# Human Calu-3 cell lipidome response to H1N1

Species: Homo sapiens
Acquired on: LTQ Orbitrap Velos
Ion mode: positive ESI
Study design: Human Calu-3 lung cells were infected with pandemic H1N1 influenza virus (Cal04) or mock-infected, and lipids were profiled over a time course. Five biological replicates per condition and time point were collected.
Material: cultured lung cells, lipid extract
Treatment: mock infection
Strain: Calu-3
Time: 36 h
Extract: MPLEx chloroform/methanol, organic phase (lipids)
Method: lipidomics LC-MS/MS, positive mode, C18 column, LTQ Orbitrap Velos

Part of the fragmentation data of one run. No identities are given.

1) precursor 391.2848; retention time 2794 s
113.2318 125
195.0998 787
221.4016 81
373.5270 999

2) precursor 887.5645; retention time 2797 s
184.0730 447
265.0076 48
269.2256 62
283.0188 999
284.0221 291
285.0235 162
287.2361 124
341.3047 259
343.2647 110
377.0297 49
578.4903 61
605.5408 140
627.5256 85
711.2609 51

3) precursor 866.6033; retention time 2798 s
248.2598 390
552.2322 157
592.6638 211
608.2852 199
610.6859 463
629.1750 255
649.4328 999
661.1632 483
684.6763 215
779.8450 336
838.1917 289
849.3828 160
850.5353 281
851.5007 293

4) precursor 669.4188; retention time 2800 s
283.2675 234
311.2793 393
413.3411 174
593.5446 123
607.5692 165
609.5219 150
611.4594 999
613.3180 160
625.2443 357
634.1537 147
640.4954 116
650.6072 363
651.6056 797
652.3748 169

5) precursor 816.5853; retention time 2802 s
184.0282 999
257.8087 603
307.8191 404
464.8755 266
529.3076 639
576.5912 561
594.3265 367
633.5981 880
757.6282 949
782.0052 506
783.9006 380
787.9010 899
797.5674 230
800.3798 846

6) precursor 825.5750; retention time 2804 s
412.2202 462
485.4336 999
529.4449 253
569.1082 131
578.4960 177
584.6949 158
764.5377 442
767.2646 429
772.2900 100
807.6466 235
808.5110 140

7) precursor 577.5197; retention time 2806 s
123.1232 15
135.0936 25
137.1311 14
151.1416 22
165.1416 18
221.2338 13
239.1612 106
240.2047 17
247.1884 41
265.1858 249
266.1418 25
321.2616 100
503.5324 41
577.5229 999

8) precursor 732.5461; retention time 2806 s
184.0026 999
185.0036 235
186.0785 111
456.2354 16
482.5153 12
504.5579 11
673.2411 12
714.6986 11
715.5859 15

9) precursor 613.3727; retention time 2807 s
119.0856 12
387.1151 13
388.1181 42
389.1203 36
443.1777 47
444.1806 253
445.1839 327
499.2404 57
500.2431 478
501.2460 999
556.3082 10
557.3083 55

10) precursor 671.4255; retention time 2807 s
184.1463 153
309.2103 134
315.2755 187
375.3981 304
394.2309 116
489.7626 166
551.3900 116
612.5384 573
613.4106 438
615.3480 168
616.4181 135
633.5074 188
653.5135 999
662.1459 199

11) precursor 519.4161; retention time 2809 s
263.2872 167
267.0213 99
284.2896 210
310.3786 89
351.2671 222
371.3329 539
392.1992 240
403.4593 167
425.3867 43
475.3609 336
491.3181 257
501.5358 999
502.2689 103

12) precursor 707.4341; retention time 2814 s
97.0762 382
104.1068 20
124.9997 56
125.9973 12
133.1189 12
176.1631 13
184.0732 999
185.0767 290
186.0775 177
203.1585 14
216.8879 13
255.0901 12
423.3916 14
499.2244 29

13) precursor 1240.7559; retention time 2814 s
605.3229 101
627.7662 136
674.4342 72
737.7135 190
739.3814 99
848.5751 123
949.4116 999
1123.1224 252
1144.5808 227
1159.2064 81
1196.4965 153
1210.0872 63
1222.8337 206
1240.7657 397

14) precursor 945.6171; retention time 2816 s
319.0738 605
363.2505 237
374.9958 134
603.7390 206
605.6417 391
627.6603 999
641.3367 350
687.6184 132
725.5476 123
731.3309 118
829.7231 135
887.8276 170
926.7899 281
927.6860 701

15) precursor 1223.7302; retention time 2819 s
351.1725 107
499.4479 175
501.2807 270
556.3544 269
597.2954 158
611.5751 258
612.3354 999
613.4537 539
663.4633 123
808.3970 172
893.9851 181
911.3527 127
959.5714 150
1205.9639 412

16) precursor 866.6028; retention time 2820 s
184.1472 81
255.2535 76
257.9650 999
269.1350 124
609.5710 860
673.4235 116
681.7108 152
707.6608 73
753.4182 187
765.4833 818
806.7938 77
841.0929 115
848.6517 872
849.5508 100

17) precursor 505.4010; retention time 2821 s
302.1720 117
323.3809 93
354.0784 369
461.3351 500
469.5428 999

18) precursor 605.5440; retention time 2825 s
245.1983 154
246.1621 223
247.2643 235
263.1651 565
264.2597 578
265.2423 999
266.2552 398
267.2130 388
268.3365 197
319.3304 449
320.2429 586
321.2477 493
531.5989 459
549.5695 227

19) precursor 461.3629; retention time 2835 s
85.1167 134
99.0604 184
113.1278 45
141.0710 409
148.9659 109
155.0936 421
289.0895 999
303.0811 939
307.2338 269
321.2904 158
403.3340 19
443.3191 30

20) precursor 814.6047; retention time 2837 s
184.0808 849
211.0120 430
249.2633 205
277.2039 161
427.2101 345
476.3294 139
526.3107 188
531.3434 208
554.4550 228
580.6369 140
631.4296 421
716.5472 999
771.2980 318
797.0542 973

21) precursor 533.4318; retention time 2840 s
309.2538 174
379.3792 999
474.7509 260
487.3592 247
503.4391 407
514.8521 86
515.5615 272
516.4767 101

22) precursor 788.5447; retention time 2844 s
184.0261 382
186.1306 17
352.3985 14
481.4017 13
506.5162 28
522.4116 32
603.5782 999
604.8734 25
647.5547 47
690.6783 80
732.4476 11
745.6997 21
770.6525 103
771.6516 31

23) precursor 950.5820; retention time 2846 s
184.0723 107
258.0244 50
259.2373 50
279.1479 50
298.9930 75
341.3021 126
369.2081 113
447.9975 47
457.2150 66
516.2446 50
595.1987 46
689.4532 111
690.4592 999
722.9105 49

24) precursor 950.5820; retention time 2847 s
299.0168 103
369.2097 145
593.3781 52
611.3007 73
688.8250 56
689.6310 90
690.4957 999
691.5537 233
708.4673 61
709.5508 62
891.8188 67
892.8080 51
932.7260 75
933.5569 68

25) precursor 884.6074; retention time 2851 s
184.0732 119
365.1056 6
722.5536 162
723.5593 27
884.6078 999

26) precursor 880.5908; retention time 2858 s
184.1735 67
573.7029 85
603.6125 72
626.6982 65
792.8646 55
793.5402 999
794.3888 119
820.4834 79
821.7472 326
822.4438 83
835.5656 53
848.6731 66
851.3898 53
863.6239 160

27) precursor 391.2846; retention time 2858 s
113.1136 111
148.9916 999
241.2226 48
250.9457 82
261.0513 247
279.1367 477
281.0144 155
289.1610 102
311.3615 90
315.2407 139
355.2751 161
363.1693 99
373.3360 71
374.2608 75

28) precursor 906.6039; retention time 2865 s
287.0751 999
340.9991 155
399.1391 196
400.1735 233
429.1284 159
603.4789 362
627.5270 147
816.5001 145
819.5999 369
847.6681 146
848.8387 390
857.4557 155
888.7523 708
900.5210 262

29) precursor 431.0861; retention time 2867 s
208.9165 14
318.9057 64
320.8682 107
340.9903 165
342.0416 133
342.9961 999
360.9821 21

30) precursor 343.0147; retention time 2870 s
105.0387 49
118.8851 119
152.0012 34
231.2216 425
240.2818 277
254.2792 86
285.1389 178
300.2566 34
324.1321 43
325.2891 278
326.2646 115
327.0815 999
328.1252 115
328.9805 53

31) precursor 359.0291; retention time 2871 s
117.0991 113
161.1278 100
179.1851 110
184.1647 119
185.0260 85
197.0170 90
244.2130 87
268.9054 121
299.3685 295
301.0839 245
314.1881 145
323.2226 112
341.2651 999
342.1718 267

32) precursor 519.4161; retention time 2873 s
180.1089 282
212.1937 398
217.2289 412
284.2152 664
293.1492 211
349.0362 354
392.1672 453
401.2824 716
460.6891 243
490.3961 958
491.2473 646
501.4593 999
502.7422 936
503.5842 557

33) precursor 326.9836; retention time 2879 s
98.9842 16
153.0701 6
233.0361 8
299.1800 10
310.9634 6
311.9605 5
326.9843 999

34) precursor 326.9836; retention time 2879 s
97.0352 20
133.0099 27
169.0540 39
175.0027 57
177.0249 71
183.0167 22
213.0648 35
241.1088 19
250.9338 999
265.1529 24
267.2277 91
283.2199 23
309.2498 87
318.1213 23

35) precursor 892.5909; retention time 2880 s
368.0204 233
548.2892 271
710.6154 303
720.8752 221
774.0482 360
774.7985 186
793.1309 185
832.3154 231
833.6240 331
837.9148 175
846.5645 234
862.2632 358
874.7242 999
886.5931 541

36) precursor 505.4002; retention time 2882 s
177.1434 282
181.0738 367
249.1978 231
255.0741 423
339.7660 381
357.3229 663
391.7423 611
406.4362 999
417.2990 626
473.8997 871
487.4837 800
489.1768 396
496.9219 367
497.6762 462

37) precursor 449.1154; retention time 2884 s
228.1989 36
290.1839 92
291.2631 28
308.1741 36
331.1877 36
353.2663 22
377.4586 47
389.4298 62
393.4526 26
406.4914 41
431.1274 76
431.9471 58
433.1383 999
433.8082 29

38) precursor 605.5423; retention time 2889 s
245.2466 43
246.1996 31
247.1690 34
266.2038 59
267.2363 28
313.2693 87
314.3154 86
315.2448 46
321.2904 29
341.2298 519
342.2580 999
343.2661 672
343.9071 30
397.3418 25

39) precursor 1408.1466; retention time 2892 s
367.1447 15
685.6444 21
686.6821 22
703.6797 682
704.6411 999
705.6207 347
706.7306 11
717.6826 35
718.6476 41
719.6199 12
886.6710 378
887.6599 713
888.6469 346
889.7133 10

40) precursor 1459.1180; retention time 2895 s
685.7052 25
703.5977 458
704.5898 16
717.6255 30
756.5870 740
757.2633 34
770.6226 80
859.7019 24
886.8190 24
938.0725 10
939.6377 999
940.4655 21
1400.1643 21

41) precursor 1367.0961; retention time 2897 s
664.5168 999
665.5276 12
678.5620 56
685.6548 31
703.5956 448
717.6266 38
788.6576 24
847.5857 659
848.6016 13
886.5791 38
1308.0576 17

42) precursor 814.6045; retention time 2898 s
502.5901 121
573.1180 160
574.5459 245
586.3898 124
607.6489 175
608.7084 184
629.7094 107
631.3855 116
716.5548 326
755.7142 185
758.3888 118
796.6567 111
797.5626 202
814.5959 999

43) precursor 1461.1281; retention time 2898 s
703.5717 381
704.6019 438
705.5593 176
717.6564 26
718.6281 35
719.5530 35
756.6004 464
757.6062 617
758.6342 297
770.7092 65
771.6157 57
939.6255 440
940.6233 999
941.6277 439

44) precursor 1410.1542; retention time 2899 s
98.9843 11
104.1068 14
124.9998 50
184.0731 999
185.0767 228
186.0774 130
187.0817 11

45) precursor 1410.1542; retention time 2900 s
686.6526 37
703.5431 356
704.5942 792
705.6169 999
706.6424 783
707.6060 241
718.6885 36
719.6431 40
721.6967 36
886.7137 80
887.7113 365
888.7065 763
889.7015 709
890.6614 362

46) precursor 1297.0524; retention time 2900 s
98.9844 13
104.1071 317
124.9998 41
184.0731 999
594.4852 274

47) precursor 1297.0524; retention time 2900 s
576.5817 38
594.5247 999
595.4860 22
608.5590 107
685.7920 35
697.6932 18
703.6191 919
704.5071 22
717.5804 33
777.5756 435
778.4774 20
806.7130 234
1219.8809 10

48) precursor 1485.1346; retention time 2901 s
685.6849 16
703.6049 500
704.5614 64
717.6362 29
780.6078 84
781.6130 105
782.5787 840
783.3257 32
796.6222 89
886.7268 17
963.6390 84
964.8124 171
965.6559 999
966.3511 51

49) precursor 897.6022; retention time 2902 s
525.3807 242
603.6395 158
637.7141 999
698.4806 137
703.5841 184
713.6714 226
730.6763 233
753.7913 188
766.6649 356
800.1304 261
817.4614 182
838.6322 163
857.2218 292
880.6866 337

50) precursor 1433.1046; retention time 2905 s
668.5900 17
685.5162 22
703.5982 554
717.6195 39
726.5933 23
727.5953 53
728.5663 40
730.5393 811
744.6541 65
886.6547 19
913.6191 999
1081.2705 24
1082.2123 25
1172.9321 23

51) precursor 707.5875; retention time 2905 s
124.9997 28
127.0045 14
146.9822 11
184.0731 999
185.0768 354
186.0775 358
187.0812 92
188.0822 17

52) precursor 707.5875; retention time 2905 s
169.0224 27
184.0022 999
184.9889 515
186.0026 695
187.0876 174
188.0956 20
519.5190 17
561.6525 20
583.5117 68
609.5389 17
649.4231 15
689.6970 180
690.8219 20
699.3922 29

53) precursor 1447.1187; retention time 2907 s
664.7192 27
685.7062 17
703.5755 622
717.6713 17
742.7487 40
744.5703 838
757.7399 16
758.6684 76
868.5791 22
927.6671 999
928.3569 38
1186.6688 15
1346.0776 17
1388.2692 31

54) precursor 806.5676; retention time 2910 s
184.0022 999
506.2022 11
522.5294 16
524.4266 19
623.5729 79
708.5970 107
735.5619 12
746.7571 12
747.5908 130
748.8669 10
788.8074 23
789.7234 19

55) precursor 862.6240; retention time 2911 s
475.1948 225
491.4896 174
538.7057 127
568.5032 106
677.6425 999
680.8563 182
709.6416 158
738.7289 133
749.5386 188
773.4081 183
792.7415 562
806.7517 137
807.5657 99
844.7592 297

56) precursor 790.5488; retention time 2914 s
184.0796 210
390.3390 19
464.7490 18
506.1701 26
532.1018 20
603.4941 78
604.6658 215
605.6300 999
633.7501 23
692.4548 452
705.5472 18
731.4191 58
768.3368 26
773.3663 78

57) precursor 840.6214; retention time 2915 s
184.0040 362
558.3083 62
561.3782 59
654.7146 222
655.6608 999
657.5807 82
668.8451 73
742.7887 93
780.5758 77
781.6063 280
806.7335 70
821.6266 58
822.5773 120
823.4783 185

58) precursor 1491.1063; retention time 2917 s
703.5759 619
704.6537 343
705.6687 106
784.7222 86
786.6567 436
787.6252 595
788.6979 999
967.7599 90
969.7592 457
970.6727 893
971.7197 944
1431.1538 105
1472.1046 104
1473.2804 111

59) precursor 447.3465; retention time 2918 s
141.1170 561
148.9916 21
153.0929 22
184.0037 50
222.9419 12
289.0601 999
307.1812 335
367.2819 13
420.3191 17
429.6573 21
430.9773 157
431.7607 10

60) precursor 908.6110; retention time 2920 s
355.1003 60
388.2723 50
389.0026 402
390.0890 94
429.1915 79
505.2778 45
725.5974 70
736.8821 71
791.7106 47
809.0385 53
848.5938 83
849.5092 999
850.3927 108
890.7151 100

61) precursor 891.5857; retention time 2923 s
345.2426 101
473.4430 94
606.3596 125
607.5748 218
629.6823 128
630.5461 107
631.5845 999
685.3622 103
779.1631 119
831.7100 172
835.4727 106
861.5819 93
873.4102 308
874.2727 123

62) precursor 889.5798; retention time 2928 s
299.0338 66
345.2616 62
365.4034 98
605.4055 225
623.4099 67
629.6511 999
647.4856 103
704.6814 85
706.8446 122
789.8019 52
796.9624 100
803.5117 80
853.7164 108
871.6304 376

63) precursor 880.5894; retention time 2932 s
500.1440 330
522.4640 533
532.8154 140
600.6385 107
793.7135 172
816.8405 119
820.7126 999
821.9979 188
864.0856 80

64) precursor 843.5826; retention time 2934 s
401.3906 124
476.4552 59
490.2052 211
618.6161 154
658.7155 153
660.5272 999
661.6727 106
743.4489 320
784.3992 749
789.3397 293
807.3823 295

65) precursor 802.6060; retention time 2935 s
184.0363 999
432.8148 63
523.3432 104
617.9636 148
704.6929 29
717.8934 189
759.7531 36
784.6229 36

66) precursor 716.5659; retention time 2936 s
184.0360 999
185.0764 123
397.3372 82
503.3150 216
521.6292 96
573.5962 67
574.6628 88
575.5056 907
657.3728 74
658.4119 59
686.4653 364
687.1216 104
698.5640 166
699.4932 68

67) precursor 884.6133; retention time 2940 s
184.0408 999
257.9350 122
563.4808 58
606.3340 64
627.6534 677
628.2834 61
661.6348 58
699.3851 111
783.5493 294
797.4783 113
825.7063 104
850.3789 64
866.7260 315
869.6196 60

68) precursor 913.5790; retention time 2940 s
184.0729 731
271.2415 118
283.0185 999
284.0219 270
285.0219 192
295.2401 119
313.2521 265
320.0354 57
341.3044 536
369.2783 407
387.2830 77
630.5582 60
631.5612 162
653.5464 362

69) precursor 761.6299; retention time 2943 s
184.0061 999
185.0044 176
426.3015 23
441.3687 45
442.3538 63
496.5010 25
522.3964 34
576.5147 155
620.6685 29
621.9835 22
663.5294 101
703.4553 107
718.5107 24
743.6034 93

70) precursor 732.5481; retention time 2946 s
183.9971 999
185.0881 129
186.0346 40
338.2550 14
472.1557 24
478.4552 15
520.4509 13
521.5421 18
537.6149 13
564.4800 15
688.4126 12
713.7102 21
714.6368 18
722.9973 43

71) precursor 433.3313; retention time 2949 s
98.9842 999
149.0229 60
208.9529 164
210.9498 224
212.9470 24
313.2711 15
320.9190 28
322.9167 24

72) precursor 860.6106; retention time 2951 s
106.8964 36
110.0213 27
120.9662 44
184.0730 999
185.0768 126
186.0764 39
207.9977 342
262.0502 91
283.0195 74
559.3743 26
653.5430 83
675.5286 73
729.5579 25
748.8762 26

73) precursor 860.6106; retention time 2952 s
184.0561 222
207.9642 193
258.0899 102
578.4977 97
603.6926 58
653.6169 368
675.6113 999
693.6727 71
759.6797 92
762.6910 151
773.5422 508
801.6642 82
842.6503 175
843.8806 62

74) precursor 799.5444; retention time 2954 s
441.2854 162
459.2686 999
461.2605 640
515.2509 156
525.3364 135
601.6870 216
631.5941 85
637.2612 86
700.7133 70
741.9260 71
743.9567 67
763.7709 80
779.2556 122
781.5811 557

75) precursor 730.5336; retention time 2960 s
184.0023 999
184.8296 15
546.4774 45
547.4673 16
669.5874 50
670.4983 405
671.4442 130

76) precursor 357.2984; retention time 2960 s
108.0107 46
109.1187 42
115.0390 999
165.0467 50
184.0681 121
238.9015 43
287.0074 102
309.9551 58
357.2997 108

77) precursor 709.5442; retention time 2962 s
104.1071 11
124.9999 59
127.0041 13
184.0734 999
185.0769 363
186.0777 291
187.0811 41

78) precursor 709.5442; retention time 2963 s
184.0069 999
184.9823 380
185.9945 393
186.9980 77
369.2090 17
635.5559 15
650.5515 17
651.5474 92
673.2065 20
680.5579 16
691.5164 28
692.4202 16
693.4349 13
709.5460 177

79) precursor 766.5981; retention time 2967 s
183.9706 156
583.5012 68
603.4849 18
623.5802 67
624.5744 128
625.5076 999
626.6217 18
668.4691 417
681.3859 27
706.5695 31
707.4597 486
708.6359 315
748.2688 12
749.5814 20

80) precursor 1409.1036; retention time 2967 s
685.6597 18
703.6118 652
704.6495 19
706.5677 787
707.4183 17
717.7582 40
720.5756 75
809.7263 19
830.6085 21
886.7522 18
889.6083 999
890.3225 25
1350.1740 14

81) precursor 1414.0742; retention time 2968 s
706.5907 866
707.5977 999
708.5710 311
720.5736 110
721.5661 159
722.5648 54
792.6719 12
889.5912 39
890.6467 75
891.6896 29
1354.1469 26
1355.1185 30

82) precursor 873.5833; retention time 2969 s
282.9967 481
284.1013 287
450.4994 193
589.4696 246
590.5901 292
591.6957 999
613.6753 678
690.5580 363
729.6497 277
786.4747 904
787.3418 179
813.6024 488
855.5763 664
856.5912 223

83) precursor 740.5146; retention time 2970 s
184.0691 859
184.9958 94
265.2265 172
285.2000 92
303.3223 94
393.3166 77
403.2683 259
421.3074 183
558.4879 86
599.5760 344
600.5535 233
605.5906 461
682.4415 999
723.5819 103

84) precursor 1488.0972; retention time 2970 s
706.6178 785
707.6165 269
720.6400 117
721.6293 37
782.6343 999
783.6464 407
796.6580 149
797.6561 68
889.6355 38
890.6807 23
965.6737 59
966.6764 33
1429.0535 41
1430.1442 35

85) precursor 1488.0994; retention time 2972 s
704.8156 12
706.5450 652
707.4763 31
720.5472 98
782.5509 999
783.5471 48
791.5892 11
796.6078 141
889.5671 35
906.5919 14
965.6600 70
966.7023 17
967.7369 21
1429.1088 46

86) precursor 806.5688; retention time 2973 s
183.9981 999
537.4341 52
552.2581 43
588.4601 38
623.4662 193
626.6609 166
644.7744 104
692.0774 37
708.9152 60
719.9486 46
746.6814 113
747.5554 424
771.0834 47
788.5065 47

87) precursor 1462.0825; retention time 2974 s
706.5907 829
707.6689 20
720.5731 115
756.5846 999
757.5952 33
758.7854 22
770.6238 134
841.6978 19
889.6655 56
939.6680 72
940.7258 19
941.7263 27
1402.6089 18
1403.2150 53

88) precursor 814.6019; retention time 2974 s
184.0640 999
185.0810 121
437.4264 230
462.9217 144
476.2164 213
529.3146 132
656.7081 142
670.2616 132
673.5151 192
716.5549 643
729.4521 575
792.4735 145
796.6749 824
809.1997 203

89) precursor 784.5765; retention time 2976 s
183.9654 999
184.9791 219
186.0804 75
208.0312 12
262.0158 131
501.2878 13
502.2983 11
503.2643 15
505.2822 11
577.5212 32
601.6227 24
697.5305 19
725.5566 202
766.5466 26

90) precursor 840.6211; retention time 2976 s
184.0926 999
476.5643 81
511.0052 55
654.4785 390
655.6606 987
657.5925 93
698.9819 70
726.3398 58
742.4788 89
755.6428 96
780.4398 168
781.7466 512
822.7194 500
832.3064 71

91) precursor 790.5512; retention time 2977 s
183.9462 849
206.9647 723
208.0063 163
279.2516 103
504.3829 93
549.3864 98
550.3184 160
583.5024 166
584.5880 999
605.6602 634
649.6453 180
692.4707 297
731.4933 184
772.5659 290
